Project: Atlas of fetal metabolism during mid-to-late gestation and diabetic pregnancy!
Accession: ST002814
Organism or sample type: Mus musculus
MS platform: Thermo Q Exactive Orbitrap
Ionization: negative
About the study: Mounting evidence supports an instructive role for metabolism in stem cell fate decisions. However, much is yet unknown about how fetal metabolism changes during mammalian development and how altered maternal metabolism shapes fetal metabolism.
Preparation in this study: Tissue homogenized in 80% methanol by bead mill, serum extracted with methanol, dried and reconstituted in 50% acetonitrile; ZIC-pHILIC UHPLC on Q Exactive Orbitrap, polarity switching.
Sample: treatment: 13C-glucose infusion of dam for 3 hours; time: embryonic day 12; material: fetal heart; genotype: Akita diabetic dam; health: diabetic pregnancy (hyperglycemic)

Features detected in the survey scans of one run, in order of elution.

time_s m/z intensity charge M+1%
584 527.9549 1.7e6 1 26
584 263.4748 1.1e6 2 23
584 402.9939 7.2e5 1 16
584 124.0060 7.1e5 - -
584 152.0009 3.7e5 - -
584 139.0135 3.6e5 - -
597 259.0219 4.4e6 1 22
597 265.0421 1.2e6 - -
597 262.0320 1.0e6 1 23
597 356.9986 9.5e5 1 19
604 303.0828 8.6e5 1 12
604 401.0595 4.9e5 1 13
604 184.9844 3.7e5 1 10
607 166.0531 9.9e5 - -
614 289.0673 8.4e5 1 10
614 88.9866 5.2e5 - -
614 146.0445 3.4e5 1 6
614 190.0346 3.1e5 - -
621 209.0292 3.3e5 1 7
624 200.9853 2.8e5 1 6
628 611.1430 9.4e6 1 27
628 305.0681 1.9e6 2 24
628 633.1255 7.5e5 1 29
628 210.9713 3.5e5 - -
631 88.9866 7.4e6 1 2
631 96.9587 1.5e6 - -
631 166.9739 5.4e5 1 10
634 709.1149 6.4e5 1 27
638 138.9693 1.6e6 1 2
638 194.9355 4.4e5 - -
638 264.9419 4.4e5 - -
641 194.9264 1.3e7 - -
641 96.9587 8.8e6 - -
641 196.9222 1.1e6 - -
641 216.9085 9.6e5 - -
641 98.9545 4.7e5 - -
644 482.9599 2.0e6 1 16
644 118.9406 4.3e5 - -
644 174.9362 3.3e5 - -
647 173.0080 1.4e6 - -
647 129.0179 5.0e5 - -
647 174.0113 3.9e5 - -
658 191.0186 6.3e6 - -
658 192.0220 1.8e6 - -
658 193.0254 1.3e6 - -
658 194.0288 3.5e5 - -
661 175.0237 4.2e5 1 7
668 481.9760 3.7e5 1 12
683 117.0180 8.4e5 1 4
700 579.0255 8.9e5 1 29
721 172.9568 3.8e5 - -
728 145.0969 2.2e6 1 5
732 116.9272 9.1e5 - -
732 194.9048 7.2e5 - -
748 209.0081 3.6e5 1 8
752 320.0616 4.8e6 1 13
752 302.0511 9.9e5 1 13
752 342.0433 5.2e5 1 13
759 173.1032 3.4e6 1 7
759 195.0853 5.2e5 1 7
779 187.1189 2.8e5 1 8
840 238.8910 8.0e5 - -
843 121.0281 4.0e5 - -
854 318.8572 5.8e5 - -
879 121.0281 3.9e5 - -
890 156.9418 3.2e5 - -
914 140.9767 3.3e5 - -
921 94.9916 3.3e5 - -
952 347.8848 1.3e6 1 5
952 367.8810 1.3e6 1 6
952 612.7946 9.7e5 1 8
952 824.7232 8.2e5 1 10
952 506.8304 6.6e5 1 7
952 718.7590 5.7e5 1 9
952 665.7767 4.7e5 1 11
952 559.8125 4.4e5 1 9
952 579.8084 4.2e5 1 12
952 930.6875 3.9e5 1 12
952 685.7721 3.2e5 1 15
955 400.8668 3.5e6 1 5
955 440.8592 9.1e5 1 6
955 546.8231 3.1e5 - -
958 334.8953 3.2e6 1 4
958 100.9956 3.1e5 - -
962 122.9661 2.7e7 1 1
962 100.9842 2.7e7 1 1
962 188.9381 1.8e7 1 2
962 228.9310 1.2e7 1 2
962 140.9767 9.6e6 1 1
962 184.9667 8.5e6 1 2
962 166.9561 8.0e6 1 2
962 206.9489 7.2e6 1 2
962 162.9588 4.5e6 1 1
962 294.9028 4.3e6 1 4
962 144.9741 4.2e6 1 2
962 171.9591 1.7e6 1 3
962 312.9135 1.7e6 1 4
962 272.9211 1.0e6 - -
962 96.9868 6.4e5 - -
962 80.0103 6.0e5 - -
962 145.9821 6.0e5 - -
962 408.8538 5.1e5 1 12
962 355.8719 4.4e5 - -
962 277.9240 4.3e5 - -
962 121.0281 4.2e5 - -
962 375.8680 3.5e5 - -
962 840.6971 3.3e5 - -
962 237.9313 3.2e5 - -
962 268.9238 2.9e5 - -
965 416.8408 1.4e6 1 7
965 456.8332 4.9e5 - -
965 522.8044 4.1e5 - -
965 628.7687 3.9e5 - -
968 244.9050 5.1e6 1 2
968 310.8768 2.6e6 1 3
968 350.8691 1.5e6 1 3
972 204.9122 1.2e7 1 2
972 432.8144 8.3e5 - -
972 288.8950 7.5e5 - -
972 222.9228 4.9e5 - -
975 72.9683 4.9e6 - -
975 200.9408 2.8e6 1 3
975 326.8506 1.6e6 1 4
975 366.8429 7.9e5 - -
975 187.9332 3.8e5 - -
979 138.9401 1.2e7 1 1
979 182.9302 5.7e6 1 3
979 260.8791 2.7e6 1 3
979 156.9507 2.1e6 1 1
979 154.9140 2.1e6 1 1
979 342.8244 9.2e5 1 3
979 304.8688 7.4e5 - -
979 448.7885 6.0e5 - -
979 382.8170 5.6e5 - -
982 116.9581 2.1e7 1 1
982 160.9481 7.2e6 1 2
982 220.8863 6.9e6 1 2
982 198.9041 3.6e6 1 2
982 139.9741 1.4e6 - -
982 95.9843 1.3e6 - -
982 276.8529 1.1e6 1 3
982 216.9148 7.9e5 - -
982 320.8425 7.3e5 1 5
982 282.8869 4.3e5 - -
982 260.9050 4.3e5 - -
982 74.9664 3.9e5 - -
982 464.7621 3.9e5 - -
982 358.7985 3.8e5 - -
982 298.8607 3.2e5 - -
985 72.9683 5.2e6 - -
985 236.8603 2.1e6 1 2
1013 336.8166 3.1e5 - -
1059 94.9916 5.7e5 - -
1063 188.9382 3.0e5 1 3
1066 122.9662 3.9e5 - -
1081 94.9916 6.0e5 - -
1102 121.0281 3.4e5 - -
1117 94.9916 6.4e5 - -
1131 94.9916 6.5e5 - -
1153 94.9916 6.9e5 - -
1153 121.0281 3.4e5 - -
1205 94.9916 7.0e5 - -
1209 121.0281 3.4e5 - -
1264 94.9916 7.4e5 - -
1264 172.9691 3.7e5 - -
1264 121.0281 3.3e5 - -
1281 94.9916 7.1e5 - -
1295 121.0281 3.4e5 - -
1302 250.9470 3.6e5 - -
1330 94.9916 7.2e5 - -
1344 121.0281 3.3e5 - -
1354 90.9699 4.3e5 - -
1357 156.9418 4.3e5 - -
1368 94.9913 3.4e5 - -
1371 325.1834 3.9e5 1 19
1374 311.1680 4.7e5 1 19
1384 172.9567 6.5e5 - -
1416 94.9792 1.8e6 - -
1438 135.9437 4.1e5 1 4
1492 94.9792 1.5e6 - -
1552 128.9955 4.5e5 - -
1570 128.9955 4.5e5 - -
